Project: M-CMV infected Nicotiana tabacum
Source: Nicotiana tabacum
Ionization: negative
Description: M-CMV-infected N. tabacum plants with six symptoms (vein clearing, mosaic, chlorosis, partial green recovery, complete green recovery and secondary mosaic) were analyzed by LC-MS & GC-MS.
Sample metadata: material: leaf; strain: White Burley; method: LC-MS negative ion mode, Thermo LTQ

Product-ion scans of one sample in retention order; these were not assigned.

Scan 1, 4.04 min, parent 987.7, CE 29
366.4 : 201
590.5 : 147
609.6 : 219
799.6 : 422
821.4 : 427
834.9 : 224
836.4 : 174
884.6 : 246
899.3 : 361
924.4 : 545
954.6 : 1000
956.5 : 786
962.4 : 383
970.2 : 306

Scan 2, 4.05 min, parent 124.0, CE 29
59.9 : 33
61.6 : 1000
79.1 : 214
79.8 : 519
90.8 : 71
92.0 : 44
92.8 : 27
103.9 : 154
104.8 : 198
105.9 : 40
108.9 : 22
123.8 : 512

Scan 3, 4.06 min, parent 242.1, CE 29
181.1 : 649
182.0 : 74
225.1 : 1000
226.2 : 113

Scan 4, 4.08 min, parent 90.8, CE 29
73.0 : 1
89.1 : 18
90.8 : 1000

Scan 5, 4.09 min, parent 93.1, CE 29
61.9 : 1
71.0 : 1
92.8 : 1000

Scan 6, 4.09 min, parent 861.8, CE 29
580.6 : 657
693.6 : 628
775.5 : 355
800.1 : 419
801.0 : 276
818.7 : 268
828.7 : 640
830.4 : 714
832.8 : 524
835.2 : 541
840.8 : 539
841.8 : 1000
843.3 : 856
851.9 : 313

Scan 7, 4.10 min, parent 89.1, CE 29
87.8 : 118
88.7 : 1000

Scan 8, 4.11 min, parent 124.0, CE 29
59.9 : 64
61.3 : 214
61.9 : 1000
79.0 : 109
79.6 : 860
80.8 : 40
90.6 : 43
91.9 : 56
92.9 : 53
96.9 : 48
103.9 : 70
104.9 : 204
105.9 : 20
123.9 : 864

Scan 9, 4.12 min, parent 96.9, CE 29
52.6 : 33
96.8 : 1000

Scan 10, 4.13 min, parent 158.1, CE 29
157.2 : 66
158.0 : 1000

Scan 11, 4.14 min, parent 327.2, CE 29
170.9 : 1000
172.0 : 87
200.1 : 41
201.1 : 150
211.0 : 102
221.2 : 54
229.1 : 225
239.1 : 102
291.2 : 240
292.2 : 37
307.3 : 35
308.5 : 35
309.2 : 157
310.2 : 36

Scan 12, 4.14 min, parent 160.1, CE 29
159.1 : 1000
160.1 : 133

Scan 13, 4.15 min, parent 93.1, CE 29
60.9 : 3
74.0 : 1
92.8 : 1000

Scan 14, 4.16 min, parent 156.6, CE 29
155.0 : 1000

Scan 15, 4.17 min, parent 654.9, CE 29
327.4 : 1000

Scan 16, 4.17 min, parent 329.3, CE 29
171.0 : 190
171.9 : 170
209.0 : 80
210.0 : 168
211.1 : 264
212.0 : 477
222.1 : 169
229.1 : 468
230.1 : 1000
231.1 : 132
240.1 : 136
292.2 : 819
293.2 : 97
310.2 : 328

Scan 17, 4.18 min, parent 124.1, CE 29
59.7 : 46
61.6 : 1000
79.0 : 160
79.8 : 536
80.8 : 32
90.8 : 98
91.8 : 107
92.9 : 81
96.8 : 70
103.9 : 56
105.0 : 198
105.9 : 56
123.9 : 847

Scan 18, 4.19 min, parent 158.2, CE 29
157.3 : 247
158.1 : 1000

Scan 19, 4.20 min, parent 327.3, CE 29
171.0 : 1000
172.1 : 77
201.0 : 142
209.1 : 65
211.1 : 218
221.1 : 91
229.0 : 411
230.2 : 52
239.1 : 133
247.1 : 60
291.1 : 519
292.2 : 105
309.2 : 331
310.2 : 56

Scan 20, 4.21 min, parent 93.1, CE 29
91.9 : 40
92.8 : 1000

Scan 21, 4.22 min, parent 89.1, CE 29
87.8 : 133
88.8 : 1000

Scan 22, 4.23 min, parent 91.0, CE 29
72.9 : 2
90.7 : 1000

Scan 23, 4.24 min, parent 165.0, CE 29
73.7 : 191
74.9 : 143
92.8 : 195
100.9 : 154
101.9 : 170
121.0 : 182
132.9 : 298
135.8 : 184
136.9 : 757
146.8 : 1000
148.2 : 117
148.9 : 455
149.9 : 113
164.8 : 349

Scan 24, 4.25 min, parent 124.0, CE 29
59.7 : 98
61.2 : 83
61.8 : 1000
79.0 : 111
79.7 : 776
90.8 : 110
91.8 : 132
92.8 : 102
96.7 : 27
103.7 : 85
104.8 : 420
106.0 : 76
107.8 : 34
123.7 : 731

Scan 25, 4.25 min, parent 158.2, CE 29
157.1 : 152
158.1 : 1000

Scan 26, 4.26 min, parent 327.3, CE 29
170.9 : 1000
172.0 : 77
201.0 : 314
202.0 : 32
211.1 : 73
213.1 : 111
229.0 : 70
239.2 : 38
273.2 : 64
291.2 : 329
292.2 : 65
308.4 : 56
309.3 : 640
310.3 : 82

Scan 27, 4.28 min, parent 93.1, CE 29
62.0 : 1
92.8 : 1000

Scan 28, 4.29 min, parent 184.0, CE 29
88.9 : 595
90.9 : 230
120.8 : 251
132.8 : 253
138.9 : 598
139.9 : 180
141.0 : 280
146.1 : 328
147.0 : 334
150.9 : 160
164.9 : 821
165.9 : 1000
166.8 : 210
170.9 : 271

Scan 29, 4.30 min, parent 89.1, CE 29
88.2 : 329
88.9 : 1000

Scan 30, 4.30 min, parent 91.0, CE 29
70.9 : 1
73.0 : 1
89.0 : 9
90.8 : 1000

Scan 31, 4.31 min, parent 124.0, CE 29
59.7 : 31
61.8 : 1000
79.1 : 160
79.8 : 460
90.8 : 109
91.9 : 28
92.8 : 21
97.0 : 24
103.7 : 96
104.9 : 238
107.1 : 24
123.8 : 619

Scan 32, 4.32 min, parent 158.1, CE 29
157.1 : 192
158.0 : 1000

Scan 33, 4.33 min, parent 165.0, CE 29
73.7 : 220
74.8 : 193
86.7 : 114
92.9 : 206
101.0 : 167
101.7 : 159
102.9 : 116
120.9 : 321
132.9 : 354
135.9 : 189
136.9 : 830
146.9 : 1000
148.9 : 612
164.9 : 305

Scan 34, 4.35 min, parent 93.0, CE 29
71.9 : 1
73.9 : 7
92.8 : 1000

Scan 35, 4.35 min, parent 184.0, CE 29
88.8 : 461
90.9 : 125
91.9 : 140
120.0 : 135
120.9 : 198
123.9 : 132
132.9 : 172
138.9 : 441
140.0 : 326
141.0 : 207
145.7 : 249
147.0 : 348
164.9 : 503
165.9 : 1000

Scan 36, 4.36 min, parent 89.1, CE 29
70.9 : 1000

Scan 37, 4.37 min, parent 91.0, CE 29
73.0 : 1
88.9 : 11
90.7 : 1000

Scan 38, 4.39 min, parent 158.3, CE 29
157.0 : 213
158.0 : 1000

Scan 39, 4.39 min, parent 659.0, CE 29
329.2 : 1000

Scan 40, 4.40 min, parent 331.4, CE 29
171.0 : 45
172.1 : 37
184.1 : 37
211.1 : 298
212.1 : 547
213.1 : 68
229.1 : 483
230.1 : 1000
231.2 : 121
294.2 : 257
310.2 : 71
311.3 : 36
312.3 : 505
313.3 : 76

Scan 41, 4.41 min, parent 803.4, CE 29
727.3 : 21
771.5 : 1000
772.4 : 258

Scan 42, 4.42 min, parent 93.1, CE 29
92.8 : 1000

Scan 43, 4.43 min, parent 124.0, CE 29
59.7 : 44
60.8 : 48
61.7 : 1000
78.1 : 24
79.6 : 932
90.6 : 133
91.8 : 95
92.8 : 65
96.9 : 38
103.9 : 104
104.9 : 422
105.9 : 150
123.9 : 650

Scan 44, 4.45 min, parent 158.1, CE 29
112.8 : 8
115.0 : 5
158.0 : 1000

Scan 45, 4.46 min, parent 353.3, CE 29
125.0 : 860
126.0 : 47
137.0 : 165
153.0 : 47
192.9 : 51
195.1 : 1000
196.2 : 86
221.1 : 54
239.0 : 55
252.1 : 48
291.2 : 107
309.1 : 858
310.2 : 159
335.2 : 109

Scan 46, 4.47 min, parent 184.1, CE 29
88.8 : 764
91.8 : 219
119.9 : 190
120.9 : 267
123.9 : 187
132.9 : 170
139.0 : 254
140.8 : 316
146.0 : 288
147.0 : 240
154.9 : 261
165.0 : 600
165.9 : 1000
184.3 : 171

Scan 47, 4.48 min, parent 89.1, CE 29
88.0 : 192
88.8 : 1000

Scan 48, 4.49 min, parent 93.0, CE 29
92.0 : 63
92.7 : 1000

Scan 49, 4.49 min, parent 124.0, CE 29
59.9 : 82
61.7 : 1000
79.6 : 652
90.7 : 139
92.0 : 48
92.8 : 63
96.8 : 31
103.8 : 117
104.9 : 460
105.9 : 106
123.9 : 759

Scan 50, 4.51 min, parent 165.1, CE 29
73.9 : 249
74.8 : 235
92.9 : 236
100.9 : 136
102.0 : 150
120.9 : 294
132.9 : 354
133.8 : 196
135.9 : 196
137.0 : 1000
146.8 : 979
147.9 : 217
148.9 : 730
164.7 : 283

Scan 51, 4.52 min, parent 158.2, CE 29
112.0 : 7
112.9 : 10
114.9 : 6
138.9 : 5
158.0 : 1000

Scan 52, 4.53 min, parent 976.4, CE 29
341.1 : 99
645.8 : 91
705.6 : 172
837.8 : 124
857.7 : 133
877.0 : 118
900.6 : 376
914.2 : 158
930.8 : 120
931.7 : 372
952.7 : 121
954.3 : 1000
955.8 : 91
957.2 : 125

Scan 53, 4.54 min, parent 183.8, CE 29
88.7 : 803
90.9 : 156
121.0 : 168
123.9 : 156
131.9 : 163
132.8 : 222
138.9 : 465
140.0 : 217
145.9 : 359
146.9 : 246
153.9 : 176
155.0 : 165
164.8 : 1000
165.8 : 915

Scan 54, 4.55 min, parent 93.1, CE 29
92.7 : 1000

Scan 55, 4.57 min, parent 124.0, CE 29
59.8 : 110
60.7 : 61
61.6 : 1000
79.0 : 172
79.7 : 695
80.7 : 40
90.9 : 139
91.9 : 40
92.9 : 46
94.7 : 37
103.9 : 138
104.9 : 276
105.8 : 68
123.9 : 812

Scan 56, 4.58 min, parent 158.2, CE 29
114.7 : 16
158.1 : 1000

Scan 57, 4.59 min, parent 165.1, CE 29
73.8 : 241
74.8 : 193
86.8 : 128
92.9 : 207
100.8 : 148
101.9 : 187
120.9 : 149
133.0 : 354
135.9 : 162
136.9 : 931
146.9 : 1000
147.9 : 166
149.0 : 576
165.0 : 300

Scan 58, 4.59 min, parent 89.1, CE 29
87.9 : 154
88.9 : 1000

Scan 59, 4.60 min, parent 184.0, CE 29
68.7 : 221
88.8 : 640
89.7 : 202
91.8 : 314
120.8 : 322
123.8 : 237
138.9 : 468
139.9 : 400
141.0 : 372
145.9 : 499
146.9 : 297
155.1 : 295
165.0 : 1000
166.0 : 981

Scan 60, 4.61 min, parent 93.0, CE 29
62.0 : 1
72.9 : 5
92.8 : 1000

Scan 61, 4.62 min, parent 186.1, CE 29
91.0 : 219
91.8 : 253
92.9 : 215
115.8 : 208
123.9 : 398
125.0 : 555
141.0 : 243
146.9 : 539
147.9 : 396
148.9 : 188
155.1 : 197
166.0 : 376
167.0 : 1000
168.0 : 616

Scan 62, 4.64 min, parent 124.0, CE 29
59.7 : 139
60.8 : 85
61.8 : 1000
77.5 : 37
79.0 : 127
79.7 : 770
90.8 : 117
91.9 : 78
93.5 : 35
94.7 : 41
103.8 : 114
104.9 : 310
106.0 : 80
123.9 : 841

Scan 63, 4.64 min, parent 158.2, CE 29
111.9 : 6
113.0 : 7
113.9 : 7
114.8 : 20
129.1 : 5
139.0 : 8
158.1 : 1000

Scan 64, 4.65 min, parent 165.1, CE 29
73.8 : 182
74.7 : 211
86.8 : 121
92.8 : 257
100.9 : 170
101.9 : 149
120.9 : 315
133.0 : 318
135.9 : 267
136.9 : 845
146.9 : 1000
147.9 : 159
148.9 : 670
165.1 : 316

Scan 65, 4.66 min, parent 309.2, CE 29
171.0 : 24
211.1 : 122
291.1 : 1000
292.1 : 47

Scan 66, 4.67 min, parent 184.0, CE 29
88.8 : 359
89.9 : 144
91.9 : 238
120.0 : 141
120.8 : 192
133.0 : 182
138.9 : 320
140.0 : 198
141.0 : 161
145.9 : 221
146.9 : 194
163.6 : 134
164.9 : 648
165.9 : 1000

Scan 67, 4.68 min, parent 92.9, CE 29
91.9 : 58
92.8 : 1000

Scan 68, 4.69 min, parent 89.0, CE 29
74.9 : 3
88.7 : 1000

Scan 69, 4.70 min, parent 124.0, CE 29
59.9 : 110
61.8 : 1000
79.6 : 718
90.7 : 157
91.8 : 77
92.8 : 97
96.0 : 34
103.9 : 113
104.9 : 217
105.8 : 23
123.8 : 799

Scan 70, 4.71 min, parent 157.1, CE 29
112.1 : 7
113.0 : 12
138.0 : 5
139.0 : 6
156.9 : 1000

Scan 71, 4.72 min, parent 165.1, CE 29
73.7 : 218
74.8 : 157
92.8 : 273
99.9 : 119
100.9 : 192
101.8 : 178
120.9 : 193
133.0 : 382
133.9 : 161
136.1 : 203
136.9 : 1000
146.9 : 907
148.8 : 555
164.8 : 268

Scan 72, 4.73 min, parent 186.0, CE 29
91.0 : 118
92.8 : 147
115.8 : 105
121.7 : 99
123.8 : 236
125.0 : 231
140.9 : 1000
145.9 : 123
147.0 : 245
148.0 : 267
165.8 : 266
167.0 : 593
167.9 : 264
186.1 : 129

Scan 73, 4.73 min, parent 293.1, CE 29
221.2 : 371
236.1 : 1000

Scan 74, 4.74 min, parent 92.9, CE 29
71.9 : 1
73.0 : 8
92.8 : 1000

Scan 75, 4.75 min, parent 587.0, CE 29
221.1 : 181
236.0 : 343
293.0 : 1000

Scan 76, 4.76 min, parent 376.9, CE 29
293.2 : 1000
315.1 : 234
359.0 : 29

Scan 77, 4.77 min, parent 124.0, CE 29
59.8 : 36
61.8 : 979
79.7 : 707
80.9 : 35
90.7 : 162
91.8 : 68
92.7 : 59
96.9 : 34
103.9 : 35
104.8 : 247
123.7 : 1000

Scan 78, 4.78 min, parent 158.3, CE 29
111.9 : 8
114.8 : 40
139.0 : 8
158.1 : 1000

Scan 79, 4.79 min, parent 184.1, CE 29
88.8 : 428
91.8 : 149
110.9 : 131
120.7 : 216
122.8 : 127
139.0 : 221
139.9 : 195
140.8 : 273
146.0 : 359
147.0 : 273
153.1 : 177
154.9 : 265
165.0 : 503
166.0 : 1000

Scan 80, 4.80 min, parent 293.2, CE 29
193.1 : 440
194.2 : 43
221.1 : 352
236.0 : 1000
237.0 : 36
249.3 : 273
250.3 : 50

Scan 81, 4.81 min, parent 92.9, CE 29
60.0 : 1
90.0 : 1
92.7 : 1000

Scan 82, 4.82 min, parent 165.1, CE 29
73.9 : 330
74.9 : 292
92.9 : 178
100.8 : 229
101.9 : 242
102.9 : 204
120.8 : 350
132.9 : 389
134.0 : 146
135.9 : 304
136.9 : 1000
146.9 : 864
148.8 : 606
164.9 : 413

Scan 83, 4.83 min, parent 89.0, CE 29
87.8 : 144
88.9 : 1000

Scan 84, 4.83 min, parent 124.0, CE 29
59.8 : 81
61.7 : 1000
79.6 : 887
80.9 : 21
90.7 : 126
91.7 : 79
103.8 : 82
104.9 : 139
106.0 : 27
123.9 : 705

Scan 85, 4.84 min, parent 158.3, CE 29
96.9 : 7
111.9 : 6
112.9 : 6
114.9 : 38
129.0 : 6
138.9 : 7
158.0 : 1000

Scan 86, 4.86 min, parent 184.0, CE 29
88.8 : 518
89.9 : 163
115.7 : 136
119.8 : 146
120.9 : 254
124.0 : 216
138.9 : 255
140.0 : 142
140.9 : 136
144.9 : 130
145.9 : 365
147.0 : 166
164.9 : 534
165.9 : 1000

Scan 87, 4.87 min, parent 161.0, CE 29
58.6 : 156
72.9 : 332
88.9 : 205
96.7 : 171
100.9 : 253
112.8 : 374
114.8 : 175
115.9 : 126
116.9 : 1000
130.9 : 541
132.2 : 119
132.8 : 635
142.9 : 109
161.0 : 270

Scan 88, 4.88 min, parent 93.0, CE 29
72.9 : 7
73.9 : 5
92.9 : 1000

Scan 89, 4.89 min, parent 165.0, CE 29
73.8 : 288
74.8 : 201
86.7 : 158
92.8 : 325
100.9 : 248
101.9 : 148
120.9 : 318
131.9 : 150
132.9 : 363
136.1 : 282
136.9 : 1000
147.0 : 858
148.8 : 521
165.0 : 408

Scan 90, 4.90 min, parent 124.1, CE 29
59.7 : 95
61.5 : 704
79.6 : 650
90.8 : 143
92.0 : 82
92.9 : 17
94.1 : 17
96.6 : 46
103.8 : 61
104.8 : 283
106.9 : 20
123.9 : 1000

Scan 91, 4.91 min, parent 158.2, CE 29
112.9 : 15
114.8 : 27
128.8 : 8
139.1 : 6
158.0 : 1000
